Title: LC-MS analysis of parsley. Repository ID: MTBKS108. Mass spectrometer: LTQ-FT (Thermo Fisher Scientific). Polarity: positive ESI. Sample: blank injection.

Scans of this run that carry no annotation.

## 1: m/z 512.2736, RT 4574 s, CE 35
> 239.2589  141
> 296.1606  232
> 391.2795  277
> 398.3900  170
> 423.3309  232
> 429.2668  145
> 466.7004  195
> 470.9756  290
> 476.7736  239
> 488.1467  134
> 489.7269  182
> 493.3878  421
> 494.4473  999
> 495.2561  455

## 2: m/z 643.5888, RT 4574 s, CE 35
> 293.1967  136
> 297.0266  151
> 421.4204  120
> 441.2860  120
> 469.2377  199
> 541.0399  182
> 549.2067  198
> 557.4187  181
> 602.9000  198
> 625.5244  999
> 626.4127  184

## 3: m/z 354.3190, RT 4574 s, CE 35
> 295.1159  58
> 313.2898  999
> 326.3987  329
> 331.1551  435
> 336.3705  168

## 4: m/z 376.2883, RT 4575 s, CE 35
> 202.1905  120
> 242.2314  120
> 244.1984  109
> 272.1505  87
> 319.2075  233
> 327.1617  349
> 330.3462  110
> 331.3015  120
> 341.0123  790
> 341.6947  142
> 346.3971  167
> 358.0023  999
> 359.1264  343

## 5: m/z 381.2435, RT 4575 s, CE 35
> 335.2940  58
> 340.0823  42
> 353.2562  49
> 363.2953  999
> 364.1435  59

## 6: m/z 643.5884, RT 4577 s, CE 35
> 305.9738  227
> 371.3386  228
> 437.1689  264
> 478.4700  345
> 490.3613  336
> 545.3039  300
> 583.3232  228
> 588.5116  282
> 597.8510  346
> 602.0793  426
> 615.1995  263
> 625.6071  999
> 626.5649  426
> 634.3163  562

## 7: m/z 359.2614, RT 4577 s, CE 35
> 108.9749  41
> 265.1863  117
> 312.8098  40
> 314.9099  64
> 340.6519  843
> 341.3404  999

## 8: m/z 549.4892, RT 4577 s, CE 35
> 165.0908  171
> 238.9263  492
> 267.2956  180
> 309.2213  268
> 313.1584  547
> 419.3568  175
> 458.6854  287
> 512.8257  448
> 513.6618  579
> 517.7390  176
> 528.8851  255
> 530.8856  656
> 531.4889  999
> 532.4949  493

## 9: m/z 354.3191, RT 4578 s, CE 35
> 295.1545  56
> 313.3341  999
> 326.3761  355
> 331.0853  636
> 336.3273  235

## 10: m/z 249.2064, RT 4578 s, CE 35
> 114.9337  242
> 117.0153  124
> 173.0088  999
> 175.0126  54
> 207.9774  42
> 231.0854  148

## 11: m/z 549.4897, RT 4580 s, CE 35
> 239.0120  279
> 367.3424  89
> 445.8515  209
> 458.3021  124
> 495.9253  117
> 507.7581  131
> 508.5436  102
> 513.2635  145
> 516.4476  110
> 519.5596  187
> 531.1031  999
> 531.9243  165
> 532.5817  99
> 539.7557  130

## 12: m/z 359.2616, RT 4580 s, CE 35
> 251.1955  164
> 264.7929  68
> 296.3091  55
> 313.3754  46
> 323.2709  115
> 341.3117  999
> 341.9474  45

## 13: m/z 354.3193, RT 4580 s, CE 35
> 295.2016  75
> 313.3214  999
> 326.4050  461
> 331.1377  581
> 336.3564  232

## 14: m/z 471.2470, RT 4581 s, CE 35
> 217.9127  260
> 219.0007  324
> 287.0469  49
> 313.1058  78
> 385.2633  52
> 387.2145  59
> 411.2192  190
> 422.5021  49
> 426.2689  59
> 427.0816  108
> 430.3378  165
> 431.1994  999
> 437.3902  62
> 453.4911  71

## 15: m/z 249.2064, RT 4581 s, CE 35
> 95.0591  44
> 114.9569  311
> 117.0529  140
> 173.0232  999
> 175.0497  54
> 191.0373  44
> 208.0427  51
> 231.1882  228

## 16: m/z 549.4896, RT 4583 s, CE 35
> 237.1420  350
> 311.3456  175
> 313.2559  839
> 370.3238  188
> 453.3691  214
> 463.4260  189
> 477.7720  208
> 493.3008  175
> 503.3140  298
> 507.6956  568
> 514.1620  395
> 528.5748  227
> 531.4593  999
> 532.3067  324

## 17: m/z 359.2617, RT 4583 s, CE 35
> 251.3116  98
> 265.2814  48
> 283.3524  62
> 313.3106  74
> 314.6682  49
> 323.3607  45
> 340.6641  913
> 341.3988  999

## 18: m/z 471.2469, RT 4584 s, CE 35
> 217.9754  999
> 219.0231  93
> 220.0551  78
> 345.2813  78
> 381.7667  68
> 385.2690  135
> 408.6616  83
> 412.1393  105
> 426.4823  73
> 430.3969  340
> 431.1967  984
> 448.3290  73
> 453.4048  315
> 454.5481  252

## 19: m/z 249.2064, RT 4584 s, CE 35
> 94.9725  54
> 114.8722  334
> 117.0116  158
> 173.1099  999
> 174.9805  61
> 191.0883  41
> 193.1498  115
> 221.0559  51
> 228.2455  50
> 231.0876  189
> 237.8909  43

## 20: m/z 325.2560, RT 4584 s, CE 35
> 247.2179  97
> 267.0998  42
> 268.1648  964
> 269.2439  999
> 307.2920  303

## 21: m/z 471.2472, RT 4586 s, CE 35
> 177.0138  105
> 218.0039  479
> 384.2149  66
> 430.1594  999
> 447.4718  164
> 448.1084  75
> 453.4039  98

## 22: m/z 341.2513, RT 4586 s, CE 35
> 247.2451  62
> 305.3466  41
> 323.2610  999

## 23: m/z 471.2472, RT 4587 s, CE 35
> 176.9567  75
> 218.0694  445
> 219.0694  136
> 229.9946  57
> 327.8727  63
> 405.0604  63
> 426.3066  97
> 431.1818  999
> 434.9461  59
> 448.0798  66
> 448.8728  132
> 453.5169  126
> 454.4143  69
> 462.8151  59

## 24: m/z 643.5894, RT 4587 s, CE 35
> 294.7968  104
> 408.0748  348
> 490.0063  262
> 528.4396  131
> 541.4785  131
> 552.1722  117
> 563.6187  145
> 584.4390  90
> 626.7796  999
> 628.8701  145
> 635.6671  240

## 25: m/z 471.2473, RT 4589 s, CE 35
> 176.9447  67
> 217.9359  603
> 430.1024  999
> 447.4506  147
> 448.1202  121
> 453.2560  66

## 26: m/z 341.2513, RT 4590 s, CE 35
> 247.2741  53
> 323.2807  999

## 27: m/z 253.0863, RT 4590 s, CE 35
> 128.9705  77
> 151.0013  999
> 174.9735  80
> 195.0069  40
> 196.9681  86
> 210.9272  53
> 217.2180  88
> 225.1593  144
> 235.1630  254
> 238.0715  135

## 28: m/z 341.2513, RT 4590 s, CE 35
> 325.3755  999

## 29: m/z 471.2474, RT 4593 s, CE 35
> 176.9342  73
> 217.9743  477
> 430.1988  999
> 447.2674  204
> 448.0742  130

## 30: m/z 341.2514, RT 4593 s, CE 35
> 323.2964  999

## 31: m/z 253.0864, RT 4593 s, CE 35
> 128.9393  67
> 151.0032  999
> 175.0027  93
> 176.9174  99
> 179.1485  47
> 185.1602  40
> 197.1399  78
> 225.1312  144
> 235.2905  229
> 238.2027  200

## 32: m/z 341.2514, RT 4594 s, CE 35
> 325.2921  999

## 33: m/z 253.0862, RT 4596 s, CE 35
> 103.0366  52
> 128.9498  107
> 151.0014  999
> 174.8729  63
> 177.0263  139
> 197.0708  95
> 207.1079  57
> 211.1658  67
> 217.0244  104
> 225.1422  179
> 235.2668  312
> 238.1798  143

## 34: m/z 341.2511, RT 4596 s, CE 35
> 325.2920  999

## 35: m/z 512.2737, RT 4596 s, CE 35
> 184.0961  184
> 236.2764  137
> 332.2778  112
> 340.0856  252
> 365.3677  74
> 371.2257  150
> 415.9849  125
> 442.3861  112
> 454.4620  111
> 463.4203  150
> 493.9982  999
> 498.9618  169

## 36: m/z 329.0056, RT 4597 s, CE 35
> 98.9112  47
> 174.9520  202
> 177.0395  74
> 251.0554  557
> 252.9553  999
> 282.2617  50
> 297.2721  47
> 310.2375  815
> 311.3222  231

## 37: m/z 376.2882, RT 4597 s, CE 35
> 190.9063  178
> 271.1271  216
> 272.8264  126
> 278.1217  152
> 326.2251  165
> 334.0542  139
> 335.0507  139
> 340.2757  264
> 341.3354  999
> 358.3148  734
> 359.4235  165
> 361.0460  262
> 367.2471  551
> 369.7811  139

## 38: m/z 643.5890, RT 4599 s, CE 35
> 205.2343  259
> 264.9529  305
> 335.2661  305
> 352.0539  329
> 377.3393  379
> 407.0766  281
> 522.0287  999
> 564.9924  282
> 567.4924  425
> 599.4213  813
> 617.3889  281
> 620.6505  358
> 625.1581  728
> 626.5805  353

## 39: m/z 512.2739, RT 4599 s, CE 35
> 173.1104  122
> 227.0325  138
> 287.1167  257
> 312.1962  170
> 343.3713  153
> 439.5278  294
> 460.9623  278
> 468.5109  154
> 470.8188  169
> 474.2593  122
> 480.6677  201
> 494.3448  999

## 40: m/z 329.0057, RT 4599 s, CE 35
> 174.9498  175
> 176.9571  115
> 251.0043  460
> 252.9058  999
> 287.9319  44
> 310.3036  795
> 311.3190  208

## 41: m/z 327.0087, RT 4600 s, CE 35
> 128.9776  50
> 143.0133  52
> 174.9377  133
> 213.0794  54
> 227.1523  64
> 251.0106  744
> 270.2495  44
> 291.1672  74
> 309.1672  999

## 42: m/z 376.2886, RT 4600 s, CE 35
> 127.0027  104
> 140.9437  132
> 163.1281  113
> 182.8708  104
> 260.2139  110
> 271.1318  157
> 285.2762  180
> 308.2837  142
> 319.2122  110
> 327.2776  574
> 335.2151  999
> 341.2353  260
> 358.4188  612
> 359.3080  677

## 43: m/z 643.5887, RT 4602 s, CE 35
> 285.3327  253
> 369.0018  297
> 411.0787  555
> 446.0195  455
> 466.8109  238
> 471.3661  320
> 502.8125  167
> 553.5926  999
> 561.9057  342
> 602.3543  260
> 612.4881  401
> 620.8347  340
> 621.7173  239
> 624.8331  458

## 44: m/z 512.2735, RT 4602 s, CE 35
> 241.1796  175
> 258.0818  191
> 293.1951  131
> 325.3078  376
> 328.8570  205
> 378.2275  160
> 443.3281  334
> 448.6824  429
> 452.4312  190
> 453.0320  264
> 463.3132  160
> 477.0584  317
> 494.6854  999
> 504.3151  175

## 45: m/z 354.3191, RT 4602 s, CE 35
> 295.2525  55
> 313.2803  999
> 331.1127  602
> 336.2122  174

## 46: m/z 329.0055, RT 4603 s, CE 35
> 174.9207  176
> 177.0046  79
> 250.9280  541
> 252.8758  999
> 283.1024  40
> 292.3576  42
> 310.2540  647
> 311.2867  266

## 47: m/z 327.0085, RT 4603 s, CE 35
> 129.0029  50
> 174.8714  99
> 213.1097  66
> 227.2574  48
> 249.2596  94
> 250.9052  537
> 270.2141  62
> 281.2351  57
> 298.3499  82
> 309.2371  999

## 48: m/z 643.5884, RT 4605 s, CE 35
> 291.2419  105
> 293.0925  171
> 544.3768  105
> 550.9000  379
> 562.5826  131
> 585.3248  237
> 587.0602  144
> 596.7056  166
> 601.9401  144
> 622.5615  118
> 625.2436  999
> 625.9365  84
> 634.7329  287

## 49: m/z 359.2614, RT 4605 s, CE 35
> 232.1936  54
> 265.1492  96
> 313.0163  92
> 318.2034  64
> 331.2761  59
> 340.6826  856
> 341.4051  999
> 349.7418  72

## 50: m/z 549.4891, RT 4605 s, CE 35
> 219.0507  295
> 239.0773  895
> 255.0175  555
> 264.3098  429
> 310.3224  459
> 367.2749  295
> 374.2174  320
> 436.3572  268
> 476.5145  484
> 507.0031  999
> 507.8497  533
> 531.0829  792
> 532.2768  664
> 539.4548  871

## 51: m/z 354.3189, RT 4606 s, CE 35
> 295.2555  57
> 313.2320  999
> 330.9913  540
> 336.3543  211

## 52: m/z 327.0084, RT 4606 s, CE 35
> 133.0099  42
> 174.9895  111
> 213.1535  49
> 227.1509  43
> 250.9921  558
> 270.2855  62
> 281.3023  50
> 298.3223  70
> 309.1538  999

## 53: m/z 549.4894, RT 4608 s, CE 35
> 171.8703  68
> 237.2268  213
> 239.2562  99
> 309.3505  514
> 310.2206  181
> 313.2524  54
> 369.4043  84
> 503.4188  235
> 508.9125  91
> 516.4412  76
> 521.6771  220
> 531.2526  999
> 532.3643  144
> 533.2360  83

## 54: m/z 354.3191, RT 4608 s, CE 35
> 295.2983  94
> 313.3001  999
> 331.1743  444
> 336.3273  150

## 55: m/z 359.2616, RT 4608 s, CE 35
> 265.2993  113
> 313.1630  65
> 317.8397  42
> 341.3076  999

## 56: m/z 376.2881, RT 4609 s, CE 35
> 189.1782  240
> 260.7298  197
> 265.3014  197
> 299.3393  236
> 313.2616  362
> 319.9197  304
> 330.1082  339
> 332.1383  291
> 335.1414  294
> 354.8439  170
> 355.7632  666
> 358.2562  999
> 359.0807  825
> 371.9892  226

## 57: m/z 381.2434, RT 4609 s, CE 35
> 335.2753  54
> 338.2034  41
> 340.0330  115
> 363.2818  999

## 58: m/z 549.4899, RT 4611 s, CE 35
> 276.8487  120
> 315.1564  128
> 443.3235  115
> 478.0878  75
> 485.1849  180
> 486.4109  115
> 503.5063  336
> 513.0901  87
> 513.9932  103
> 526.9808  155
> 531.2344  999
> 531.9327  285
> 539.7357  98
> 540.9165  76

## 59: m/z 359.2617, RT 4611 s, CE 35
> 251.3083  128
> 265.2930  70
> 313.1878  46
> 323.3563  82
> 340.7300  512
> 341.3726  999

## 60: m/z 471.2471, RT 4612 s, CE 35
> 176.9185  58
> 217.9289  157
> 218.9736  171
> 351.1004  66
> 356.0662  62
> 408.6565  62
> 426.4682  115
> 430.1423  181
> 431.1057  999
> 444.5098  127
> 448.4955  74
> 449.7892  62
> 453.3916  88
> 454.0509  142
